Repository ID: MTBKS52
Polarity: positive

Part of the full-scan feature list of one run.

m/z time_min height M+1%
633.613 17.28 5.8e1 -
528.550 17.28 4.5e1 -
556.584 17.28 3.3e1 -
537.906 17.28 3.0e1 -
611.493 17.28 2.5e1 -
313.237 17.28 2.1e1 -
621.460 17.28 1.7e1 -
339.347 17.28 1.3e1 -
567.557 17.28 6.7e1 -
700.669 17.28 5.6e1 -
549.514 17.28 5.1e1 -
535.499 17.28 5.0e1 -
484.489 17.28 4.1e1 -
719.729 17.28 3.3e1 -
726.688 17.28 3.3e1 -
571.483 17.28 3.1e1 -
485.481 17.28 1.4e1 -
597.611 17.29 6.1e1 -
541.553 17.29 3.8e1 -
653.663 17.29 3.6e1 -
742.719 17.29 2.8e1 -
103.957 17.29 2.2e1 -
105.956 17.29 1.6e1 -
589.546 17.30 5.9e1 -
531.381 17.30 5.9e1 -
702.693 17.30 5.2e1 -
575.421 17.30 3.6e1 -
557.473 17.30 3.6e1 -
530.472 17.30 3.5e1 -
504.453 17.30 2.8e1 -
698.215 17.30 2.7e1 -
499.501 17.30 1.6e1 -
408.356 17.30 1.6e1 -
600.547 17.31 6.5e1 -
512.516 17.31 6.3e1 -
569.577 17.31 6.1e1 -
496.484 17.31 5.4e1 -
665.676 17.31 5.3e1 -
587.515 17.31 4.5e1 -
601.545 17.31 4.4e1 -
492.457 17.31 3.3e1 -
756.737 17.31 2.7e1 -
543.452 17.31 2.1e1 -
508.485 17.32 6.7e1 -
770.837 17.32 6.4e1 -
686.654 17.32 6.2e1 -
549.521 17.32 6.1e1 -
494.471 17.32 4.6e1 -
464.418 17.32 2.9e1 -
236.967 17.32 1.2e1 -
217.107 17.32 1.2e1 -
537.514 17.33 5.7e1 -
704.696 17.33 5.7e1 -
601.533 17.33 4.8e1 -
146.985 17.33 4.0e1 -
490.435 17.33 2.7e1 -
631.595 17.34 5.9e1 -
521.488 17.34 3.7e1 -
492.448 17.34 3.6e1 -
513.529 17.34 2.8e1 -
583.489 17.34 2.4e1 -
102.090 17.34 2.0e1 -
645.609 17.34 5.4e1 -
569.585 17.34 4.5e1 -
625.651 17.34 3.5e1 -
768.740 17.34 1.8e1 -
661.649 17.35 5.4e1 -
469.921 17.35 4.9e1 -
665.669 17.35 4.5e1 -
506.469 17.35 4.5e1 -
735.773 17.35 2.5e1 -
729.706 17.35 2.0e1 -
692.705 17.36 6.7e1 -
591.569 17.36 6.5e1 -
556.564 17.36 6.0e1 -
718.715 17.36 4.8e1 -
598.626 17.36 4.4e1 -
802.803 17.36 4.4e1 -
691.707 17.36 3.2e1 -
186.148 17.36 2.9e1 -
707.718 17.36 2.5e1 -
773.796 17.36 2.2e1 -
467.436 17.36 2.0e1 -
136.026 17.36 1.7e1 -
391.304 17.36 1.1e1 -
611.625 17.37 5.8e1 -
838.830 17.37 5.2e1 -
535.504 17.37 4.3e1 -
694.705 17.37 4.1e1 -
509.494 17.37 3.4e1 -
598.518 17.37 3.4e1 -
401.937 17.37 3.2e1 -
444.333 17.37 2.9e1 -
495.467 17.37 2.6e1 -
447.901 17.37 1.5e1 -
651.864 17.37 1.2e1 -
581.581 17.38 6.8e1 -
687.642 17.38 3.4e1 -
974.831 17.38 2.9e1 -
452.412 17.38 2.7e1 -
497.486 17.38 2.7e1 -
147.932 17.38 2.5e1 -
748.780 17.38 2.1e1 -
229.141 17.38 1.5e1 -
197.978 17.38 1.5e1 -
698.210 17.38 1.2e1 -
563.531 17.39 6.0e1 -
559.496 17.39 4.2e1 -
484.485 17.39 4.0e1 -
242.930 17.39 1.7e1 -
105.958 17.39 1.2e1 -
589.555 17.39 5.3e1 -
532.476 17.39 5.3e1 -
716.693 17.39 4.5e1 64
480.454 17.39 3.3e1 -
519.462 17.39 3.2e1 -
520.483 17.40 6.0e1 -
629.574 17.40 4.2e1 -
708.506 17.40 3.5e1 -
707.707 17.40 2.4e1 -
526.420 17.40 1.7e1 -
136.020 17.40 1.7e1 -
643.592 17.41 4.5e1 -
613.533 17.41 3.3e1 -
537.911 17.41 3.0e1 -
669.623 17.41 2.9e1 -
777.574 17.41 2.5e1 -
743.729 17.41 1.7e1 -
666.808 17.42 2.8e1 -
102.092 17.42 1.5e1 -
600.551 17.43 7.0e1 -
512.517 17.43 6.5e1 -
399.309 17.43 4.9e1 -
587.535 17.43 4.8e1 -
507.481 17.43 2.7e1 -
597.520 17.43 2.6e1 -
385.293 17.43 1.8e1 -
1013.841 17.43 1.6e1 -
595.597 17.44 6.7e1 -
704.702 17.44 5.7e1 -
586.537 17.44 5.2e1 -
518.468 17.44 4.8e1 -
718.718 17.44 4.2e1 -
703.695 17.44 3.9e1 -
671.619 17.44 3.8e1 -
673.891 17.44 3.2e1 -
774.789 17.44 1.6e1 -
577.555 17.45 7.1e1 -
647.619 17.45 5.9e1 -
603.557 17.45 5.9e1 -
589.531 17.45 5.7e1 -
631.588 17.45 5.5e1 -
542.564 17.45 4.7e1 -
486.493 17.45 2.8e1 -
681.696 17.45 2.8e1 -
702.679 17.45 6.5e1 -
494.465 17.45 4.8e1 -
720.719 17.45 3.9e1 -
726.695 17.45 3.5e1 -
438.409 17.45 1.7e1 -
945.832 17.45 1.5e1 -
498.895 17.46 7.1e1 -
770.849 17.46 6.9e1 -
551.532 17.46 6.6e1 -
532.485 17.46 5.6e1 -
673.630 17.46 4.9e1 -
506.470 17.46 4.6e1 -
687.659 17.46 3.5e1 -
640.576 17.46 3.4e1 -
731.718 17.46 2.5e1 -
715.655 17.46 2.5e1 -
478.431 17.46 2.4e1 -
217.108 17.46 1.9e1 -
491.431 17.46 1.7e1 -
243.942 17.46 1.6e1 -
688.678 17.47 7.0e1 -
666.683 17.47 6.3e1 -
537.514 17.47 5.3e1 -
684.643 17.47 4.8e1 -
599.524 17.47 3.9e1 -
657.610 17.47 3.4e1 -
493.446 17.47 2.7e1 -
102.131 17.47 1.6e1 -
541.420 17.47 1.3e1 -
628.587 17.48 6.5e1 -
589.542 17.48 6.1e1 -
642.587 17.48 6.0e1 -
626.646 17.48 4.3e1 -
639.660 17.48 3.7e1 -
906.830 17.48 3.6e1 -
740.711 17.48 3.1e1 -
507.473 17.48 2.6e1 -
468.444 17.48 2.6e1 -
519.468 17.48 2.4e1 -
763.526 17.48 2.4e1 -
440.422 17.48 1.7e1 -
572.513 17.49 6.0e1 -
563.532 17.49 5.8e1 -
734.765 17.49 5.4e1 -
586.530 17.49 5.2e1 -
523.500 17.49 4.8e1 -
513.527 17.49 2.7e1 -
401.944 17.49 2.7e1 -
529.442 17.49 2.2e1 -
704.691 17.50 6.0e1 -
656.605 17.50 6.0e1 -
569.569 17.50 5.5e1 -
625.644 17.50 5.5e1 -
494.470 17.50 4.7e1 -
675.657 17.50 4.6e1 -
667.675 17.50 3.5e1 -
492.450 17.50 3.4e1 -
741.865 17.50 3.0e1 -
974.795 17.50 2.9e1 -
495.473 17.50 2.8e1 -
909.774 17.50 1.3e1 -
534.506 17.50 7.2e1 -
661.635 17.50 6.3e1 -
496.475 17.50 6.1e1 -
617.567 17.50 5.6e1 -
670.628 17.50 5.2e1 -
525.512 17.50 5.2e1 -
535.502 17.50 4.5e1 -
598.526 17.50 4.2e1 -
689.672 17.50 4.0e1 -
691.688 17.50 3.7e1 -
744.729 17.50 3.4e1 -
697.627 17.50 2.2e1 -
651.667 17.51 5.3e1 -
712.677 17.51 4.0e1 -
484.482 17.51 4.0e1 -
870.784 17.51 2.8e1 -
649.644 17.52 6.3e1 -
525.520 17.52 5.8e1 -
413.278 17.52 5.1e1 -
670.618 17.52 5.0e1 -
598.624 17.52 4.1e1 -
741.877 17.52 3.1e1 -
355.282 17.52 3.0e1 -
545.466 17.52 2.8e1 -
1042.806 17.52 2.3e1 -
546.497 17.53 6.1e1 -
555.572 17.53 4.9e1 -
809.855 17.53 3.5e1 -
543.582 17.53 1.8e1 -
603.547 17.54 6.3e1 -
572.519 17.54 6.3e1 -
601.540 17.54 6.0e1 -
520.491 17.54 5.8e1 -
611.628 17.54 5.7e1 -
539.525 17.54 5.7e1 -
558.494 17.54 4.4e1 -
197.974 17.54 1.7e1 -
642.596 17.55 5.9e1 -
556.577 17.55 5.0e1 -
730.720 17.55 4.2e1 -
514.539 17.55 3.5e1 -
482.464 17.55 3.5e1 -
543.452 17.55 2.7e1 -
647.626 17.56 6.3e1 -
706.715 17.56 4.7e1 -
338.339 17.56 3.8e1 -
487.370 17.56 3.6e1 -
726.673 17.56 3.5e1 -
521.478 17.56 3.5e1 -
568.433 17.56 1.7e1 -
534.498 17.56 6.5e1 -
700.664 17.56 5.5e1 -
547.491 17.56 3.9e1 -
667.682 17.56 3.8e1 -
613.552 17.56 3.2e1 -
497.481 17.56 2.4e1 -
149.937 17.56 2.0e1 -
533.481 17.57 3.2e1 -
147.931 17.57 2.0e1 -
454.443 17.57 2.0e1 -
692.716 17.58 5.4e1 -
533.471 17.58 3.7e1 -
719.708 17.58 2.0e1 -
129.988 17.59 4.0e1 -
720.747 17.59 3.8e1 -
528.441 17.59 2.3e1 -
607.596 17.60 6.7e1 -
171.184 17.60 6.0e1 -
642.584 17.60 5.5e1 -
406.332 17.60 4.4e1 -
556.582 17.60 3.5e1 -
447.896 17.60 2.0e1 -
740.695 17.60 1.7e1 -
438.406 17.60 1.7e1 -
102.128 17.61 4.9e1 -
100.113 17.61 3.8e1 -
243.940 17.61 1.5e1 -
673.637 17.61 4.4e1 -
549.516 17.61 3.7e1 -
787.821 17.61 2.9e1 -
507.475 17.61 2.2e1 -
447.905 17.61 2.1e1 -
555.444 17.61 1.6e1 -
694.707 17.62 4.7e1 -
589.549 17.62 4.7e1 -
686.657 17.62 4.4e1 -
684.639 17.62 3.5e1 -
695.719 17.62 2.4e1 -
680.680 17.63 4.4e1 -
567.888 17.63 2.7e1 -
227.954 17.63 2.3e1 -
1285.755 17.63 2.1e1 -
493.456 17.63 1.9e1 -
406.327 17.64 4.4e1 -
338.351 17.64 2.5e1 -
1382.734 17.65 5.2e1 -
605.899 17.65 4.9e1 -
673.882 17.65 4.4e1 -
945.836 17.65 3.9e1 -
559.501 17.65 3.5e1 -
991.798 17.65 1.8e1 -
690.688 17.66 5.9e1 -
1246.766 17.66 4.9e1 -
617.579 17.66 4.2e1 -
1074.732 17.66 3.3e1 -
1217.775 17.66 3.2e1 -
1278.707 17.66 2.7e1 -
468.460 17.66 2.4e1 -
687.669 17.66 2.2e1 -
600.543 17.67 5.7e1 -
583.590 17.67 4.8e1 -
665.656 17.67 4.4e1 -
877.849 17.67 4.4e1 -
537.917 17.67 4.0e1 -
1013.818 17.67 3.6e1 -
839.822 17.67 3.5e1 -
1081.810 17.67 3.1e1 -
1142.719 17.67 3.1e1 -
313.241 17.67 2.2e1 -
1178.778 17.67 7.0e1 -
609.599 17.67 6.9e1 -
512.516 17.67 6.2e1 -
1246.751 17.67 6.1e1 -
469.926 17.67 5.9e1 -
1314.756 17.67 5.0e1 -
1006.762 17.67 3.6e1 -
242.923 17.67 3.5e1 -
555.559 17.67 3.4e1 -
570.475 17.67 2.8e1 -
907.815 17.67 2.4e1 -
872.793 17.67 2.2e1 -
975.793 17.67 2.2e1 -
944.795 17.67 1.7e1 -
1032.779 17.67 1.5e1 -
510.497 17.68 6.5e1 -
651.649 17.68 5.5e1 -
639.656 17.68 4.5e1 -
938.759 17.68 4.5e1 -
500.518 17.68 2.5e1 -
481.453 17.68 1.8e1 -
605.571 17.69 6.9e1 -
572.517 17.69 4.8e1 -
496.475 17.69 4.5e1 -
401.937 17.69 4.4e1 -
573.497 17.69 3.0e1 -
629.583 17.69 2.9e1 -
717.705 17.69 2.5e1 -
516.452 17.69 2.5e1 -
1126.747 17.69 2.2e1 -
1076.784 17.69 2.1e1 -
521.481 17.70 4.3e1 -
694.724 17.70 3.8e1 -
541.542 17.70 3.6e1 -
1074.748 17.70 3.3e1 -
413.280 17.70 3.3e1 -
744.741 17.70 2.4e1 -
515.426 17.70 2.0e1 -
585.613 17.70 1.7e1 -
763.510 17.70 1.7e1 -
483.467 17.70 1.2e1 -
593.578 17.71 6.5e1 -
623.630 17.71 6.3e1 -
659.622 17.71 4.2e1 -
492.455 17.71 3.7e1 -
945.852 17.71 3.5e1 -
593.587 17.72 6.8e1 -
1042.819 17.72 5.9e1 -
686.666 17.72 5.1e1 -
520.486 17.72 5.0e1 -
704.707 17.72 4.9e1 -
649.645 17.72 5.3e1 -
581.586 17.72 5.2e1 -
615.552 17.72 5.0e1 -
537.903 17.72 3.7e1 -
482.457 17.72 3.1e1 -
500.502 17.72 2.4e1 -
687.438 17.72 2.2e1 -
490.441 17.72 2.2e1 -
711.622 17.72 1.8e1 -
658.630 17.73 6.8e1 -
553.550 17.73 6.7e1 -
637.640 17.73 6.0e1 -
628.577 17.73 5.9e1 -
549.516 17.73 5.2e1 -
